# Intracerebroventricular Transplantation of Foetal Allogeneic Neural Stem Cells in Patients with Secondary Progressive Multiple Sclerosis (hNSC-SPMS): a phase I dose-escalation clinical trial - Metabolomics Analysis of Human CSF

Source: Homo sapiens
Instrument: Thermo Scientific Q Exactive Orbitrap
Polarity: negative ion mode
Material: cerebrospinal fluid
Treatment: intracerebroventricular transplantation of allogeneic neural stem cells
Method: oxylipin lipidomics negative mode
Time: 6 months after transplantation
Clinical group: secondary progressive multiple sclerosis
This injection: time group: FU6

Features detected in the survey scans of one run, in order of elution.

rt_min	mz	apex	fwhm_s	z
5.03	317.0544	2.0e4	5	-
5.04	647.1095	2.3e5	2	1
5.04	307.0471	6.3e4	3	-
5.04	291.0160	3.1e4	2	-
5.04	429.2856	3.1e4	3	-
5.04	305.2155	2.8e4	3	-
5.04	425.2579	2.8e4	4	-
5.04	159.0084	2.8e4	3	-
5.04	509.1002	1.1e5	4	-
5.04	613.0749	6.7e4	2	1
5.04	289.9368	2.6e4	23	-
5.04	356.1868	2.5e4	2	-
5.04	511.0981	2.5e4	4	-
5.05	523.0620	3.1e5	3	1
5.05	569.0674	1.5e5	2	1
5.05	559.0384	5.4e4	3	1
5.05	433.0116	5.3e4	5	1
5.05	451.0226	2.4e4	2	-
5.06	342.2650	2.6e4	3	-
5.08	537.0957	5.3e4	3	1
5.08	502.3751	4.1e4	2	-
5.09	598.0813	6.3e4	3	-
5.09	699.0763	1.1e5	4	1
5.09	531.3174	7.2e4	3	1
5.09	607.0680	2.2e4	2	-
5.09	624.1073	2.1e4	3	-
5.10	347.0111	2.1e5	3	1
5.10	602.0891	1.5e5	3	1
5.10	350.9697	1.3e5	3	1
5.10	465.0559	1.3e5	3	1
5.10	507.0019	1.1e5	3	1
5.10	653.0863	8.6e4	3	1
5.10	306.9609	6.2e4	3	-
5.10	589.0700	4.8e4	3	1
5.10	643.0586	3.3e4	3	-
5.10	628.1086	3.0e4	3	-
5.10	233.9240	2.9e4	3	-
5.10	638.1256	2.4e4	4	-
5.10	127.0864	2.2e4	23	-
5.10	234.9213	2.2e4	3	-
5.11	509.0108	2.8e5	3	1
5.11	629.1255	2.7e5	4	1
5.11	453.0366	2.7e5	3	1
5.11	232.9243	2.2e5	3	-
5.11	671.0999	2.0e5	2	1
5.11	539.0933	1.8e5	3	1
5.11	645.0660	1.3e5	3	1
5.11	274.9717	1.2e5	3	-
5.11	418.9590	1.1e5	3	1
5.11	305.9634	1.0e5	3	-
5.11	667.0483	1.0e5	3	1
5.11	491.0902	9.4e4	3	1
5.11	731.0669	7.5e4	3	1
5.11	623.1258	6.6e4	4	-
5.11	564.3441	5.7e4	2	1
5.11	581.0471	5.3e4	3	1
5.11	561.0569	5.1e4	3	1
5.11	527.0205	4.9e4	2	1
5.11	627.1089	4.0e4	3	-
5.11	539.0122	3.6e4	3	-
5.11	478.2940	3.3e4	3	-
5.11	641.0162	3.2e4	3	-
5.11	499.0432	3.1e4	4	-
5.11	317.0185	3.0e4	4	-
5.11	490.9977	2.9e4	4	-
5.11	389.0584	2.8e4	3	-
5.11	533.0050	2.8e4	3	-
5.11	639.1272	2.5e4	4	-
5.11	471.0249	2.4e4	2	-
5.11	268.9421	2.3e4	2	-
5.11	642.0175	2.3e4	3	-
5.11	320.9771	2.2e4	2	-
5.11	342.9599	2.2e4	4	-
5.11	643.0154	2.1e4	3	-
5.11	534.0210	2.0e4	2	-
5.11	635.0371	1.5e5	3	1
5.11	393.0167	6.3e4	3	-
5.11	239.4457	3.2e4	3	-
5.11	615.1093	2.3e4	3	-
5.11	713.0537	2.0e4	2	-
5.12	317.0545	2.8e4	3	-
5.12	611.1330	2.6e4	3	-
5.12	607.0003	2.4e4	3	-
5.12	671.2678	3.0e5	3	1
5.12	655.4217	2.8e5	3	1
5.12	315.0579	1.7e5	3	-
5.12	647.1092	1.0e5	3	1
5.12	659.0272	1.0e5	4	1
5.12	725.3229	6.0e4	3	1
5.12	643.1411	5.7e4	4	1
5.12	701.4274	5.0e4	3	1
5.12	698.2867	3.6e4	2	-
5.12	316.0574	3.5e4	3	-
5.12	701.1638	3.0e4	2	1
5.12	525.0414	2.8e4	8	1
5.12	624.1291	2.5e4	4	-
5.12	691.3983	2.3e4	2	-
5.12	739.3382	2.1e4	3	-
5.12	689.0914	2.0e4	3	-
5.13	625.1268	2.3e4	4	-
5.14	257.2122	2.2e4	4	-
5.14	127.0375	2.0e4	19	-
5.14	369.1409	7.5e4	3	1
5.14	333.1380	6.5e4	3	-
5.14	415.1465	3.2e4	3	-
5.14	583.0286	2.4e4	6	-
5.15	583.2563	1.4e5	3	1
5.15	605.2385	2.7e4	3	-
5.16	505.3021	2.1e4	3	-
5.16	613.0754	5.9e4	3	1
5.17	553.0365	2.9e4	3	1
5.18	431.1233	4.7e4	6	1
5.18	477.3698	2.3e4	3	-
5.19	597.0810	2.3e5	3	1
5.19	713.3230	2.3e4	3	-
5.20	271.2279	7.3e4	4	1
5.20	643.0862	7.1e4	3	1
5.20	559.0387	6.0e4	3	1
5.20	433.0107	5.3e4	3	1
5.20	569.0672	4.2e4	3	1
5.20	633.0576	3.1e4	3	1
5.20	451.0226	2.5e4	2	-
5.20	591.0499	2.0e4	3	-
5.21	355.2855	2.0e4	2	-
5.21	125.0707	2.6e4	23	-
5.21	351.2213	2.1e4	3	-
5.22	733.1371	1.6e5	2	1
5.22	531.3173	6.9e4	3	1
5.22	723.1079	4.5e4	2	1
5.22	363.2214	3.3e4	3	-
5.23	657.1604	4.3e4	7	-
5.23	687.1320	2.5e4	2	-
5.23	353.2158	2.1e4	4	-
5.23	449.3123	2.0e4	20	-
5.24	300.0253	2.1e5	4	-
5.24	302.0223	2.2e4	3	-
5.25	573.0903	8.0e4	2	-
5.25	425.0533	2.0e4	8	-
5.26	378.2761	6.8e4	25	-
5.26	436.2834	3.0e4	2	-
5.27	519.1031	1.4e5	2	-
5.27	159.9746	8.2e4	26	-
5.28	312.1718	2.1e5	3	-
5.28	167.0191	2.1e5	3	-
5.28	301.0232	2.0e5	4	-
5.28	139.0058	1.5e5	3	-
5.28	639.1817	1.5e5	3	-
5.28	133.0677	1.2e5	4	-
5.28	242.0386	1.1e5	3	-
5.29	165.2608	2.2e5	3	-
5.29	164.8201	1.7e5	3	-
5.29	321.2098	1.6e5	3	-
5.29	239.6693	1.5e5	3	-
5.29	598.1299	1.4e5	3	-
5.29	224.6720	1.2e5	2	-
5.29	145.0493	7.3e4	3	-
5.29	301.0407	1.9e5	3	-
5.29	164.8180	1.8e5	3	-
5.29	240.6653	1.4e5	3	-
5.29	284.0850	1.3e5	2	-
5.29	150.9877	1.2e5	3	-
5.29	223.6787	1.2e5	3	-
5.29	210.0659	7.3e4	5	-
5.30	221.0485	2.2e5	3	-
5.30	168.0363	1.8e5	3	-
5.30	607.4694	1.2e5	3	-
5.30	531.0460	8.6e4	2	-
5.30	643.1400	8.2e4	2	-
5.31	509.0638	3.2e5	2	-
5.31	553.1095	2.3e5	2	-
5.31	248.9598	1.0e5	6	-
5.31	449.3117	1.1e5	2	-
5.31	171.0265	8.3e4	5	-
5.32	391.0190	1.6e5	2	-
5.32	495.0486	1.1e5	2	-
5.32	491.0897	4.3e4	2	-
5.32	575.0701	9.2e4	2	1
5.32	657.1584	9.1e4	10	1
5.32	569.0864	8.4e4	3	-
5.32	729.1784	7.3e4	18	-
5.32	717.4451	5.4e4	2	-
5.33	567.0884	2.1e5	5	-
5.33	377.0033	1.0e5	2	-
5.33	159.9746	9.5e4	21	-
5.33	649.0885	6.8e4	2	-
5.33	451.0230	4.9e4	2	-
5.33	640.1824	4.5e4	2	-
5.33	494.0705	4.4e4	2	-
5.33	155.0815	4.0e4	15	-
5.33	128.0340	3.9e4	4	-
5.33	651.0861	3.8e4	1	-
5.33	255.1960	3.0e4	7	-
5.33	141.0658	2.7e4	17	-
5.33	447.0814	2.7e4	6	-
5.33	433.0111	9.6e4	3	-
5.33	595.1009	8.4e4	2	-
5.33	299.2586	6.7e4	2	-
5.33	129.0545	6.0e4	18	-
5.33	160.8917	5.1e4	17	-
5.33	158.9774	4.8e4	9	-
